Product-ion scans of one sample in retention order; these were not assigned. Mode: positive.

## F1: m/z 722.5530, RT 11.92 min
major [33-100%]: 184.073 | moderate [8-33%]: 722.554 361.275 185.076 | minor [0-8%]: 123.039 337.276 339.295 279.266 124.995 377.188 266.283 439.198 97.062 209.080 362.277 679.468 137.053 267.124 221.115 181.080 120.962 323.147

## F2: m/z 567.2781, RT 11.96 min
major [33-100%]: 282.280 310.311 | moderate [8-33%]: 123.039 283.284 279.118 311.319 193.081 299.305 137.056 237.110 325.167 309.328 209.078 327.340 253.104 311.148 565.295 181.082 267.121 195.099 279.157 223.091

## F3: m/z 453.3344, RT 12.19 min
major [33-100%]: 187.036 | moderate [8-33%]: 123.040 193.083 453.333 137.056 223.093 209.074 121.058 251.131 | minor [0-8%]: 181.084 221.114 451.227 188.039 265.104 177.090 237.109 265.139 277.139 267.124 221.078 97.062 451.196

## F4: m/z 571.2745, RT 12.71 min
major [33-100%]: 123.039 569.493 137.053 209.079 | moderate [8-33%]: 181.084 325.164 195.097 313.159 237.111 255.123 253.103 281.137 223.095 183.061 179.104 329.164 323.149 253.144 211.091 197.079 295.152 207.099

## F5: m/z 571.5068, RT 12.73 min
major [33-100%]: 571.507 | moderate [8-33%]: 123.038 209.078 197.077 329.160 237.109 137.055 181.082 223.094 | minor [0-8%]: 313.167 253.106 569.485 121.061 211.095 221.113 251.128 139.073 255.121 295.148 267.122 325.161 311.149

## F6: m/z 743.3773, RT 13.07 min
major [33-100%]: 184.073 | moderate [8-33%]: 123.039 137.053 237.109 181.084 605.554 253.144 295.157 195.096 223.093 209.075 193.080 741.629 251.127 367.181 86.093 221.115 | minor [0-8%]: 121.060 253.103 267.113 323.156 381.184

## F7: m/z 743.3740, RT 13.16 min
major [33-100%]: 184.072 | moderate [8-33%]: 123.038 137.055 255.120 605.560 181.081 235.129 323.148 267.119 321.166 399.200 195.099 251.126 329.161 183.062 197.078 295.147 237.109 369.189 325.161 385.183 223.095

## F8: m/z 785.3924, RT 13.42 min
major [33-100%]: 184.073 | moderate [8-33%]: 123.039 237.111 195.099 255.117 179.068 351.175 137.055 385.194 179.103 197.076 387.204 181.084 183.066 425.214 193.083 369.193 307.149 603.545 295.148 381.187 425.178

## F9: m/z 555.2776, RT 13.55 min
major [33-100%]: 123.038 181.084 193.081 237.109 121.059 195.099 137.056 183.062 255.121 309.169 221.113 295.154 | moderate [8-33%]: 307.155 251.126 163.072 197.075 223.098 311.145 351.173 209.079 253.103 179.070

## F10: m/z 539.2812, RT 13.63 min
major [33-100%]: 282.280 123.037 | moderate [8-33%]: 181.083 237.110 295.152 193.082 209.079 295.115 299.306 283.286 221.112 255.119 281.298 279.126 235.131 207.097 165.089 280.170 265.105 267.122 293.168 223.093

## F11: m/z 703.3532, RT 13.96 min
major [33-100%]: 184.072 | moderate [8-33%]: 255.119 123.038 329.158 195.098 137.055 385.187 237.110 121.059 251.129 209.076 293.135 211.093 181.080 267.123 221.114 223.098 307.153 701.611 | minor [0-8%]: 163.072 295.151 339.296

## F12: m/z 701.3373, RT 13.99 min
major [33-100%]: 184.073 | moderate [8-33%]: 123.039 255.122 385.186 209.078 137.056 181.084 211.094 237.109 193.083 223.090 311.146 267.121 339.290 | minor [0-8%]: 121.059 179.103 371.175 369.183 323.150 335.187 251.125 329.164

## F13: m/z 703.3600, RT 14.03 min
major [33-100%]: 184.074 | moderate [8-33%]: 123.040 185.078 181.083 255.122 209.083 197.080 137.057 193.084 385.192 313.164 339.294 195.100 383.170 267.121 329.161 | minor [0-8%]: 399.193 251.092 165.054 221.118 125.000 223.095

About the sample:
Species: Homo sapiens
Mass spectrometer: maXis
Clinical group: cystic fibrosis
Method: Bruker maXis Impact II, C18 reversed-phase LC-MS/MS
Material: sputum
Extract: ethyl acetate and methanol
Title: Longitudinal CF Sputum Samples
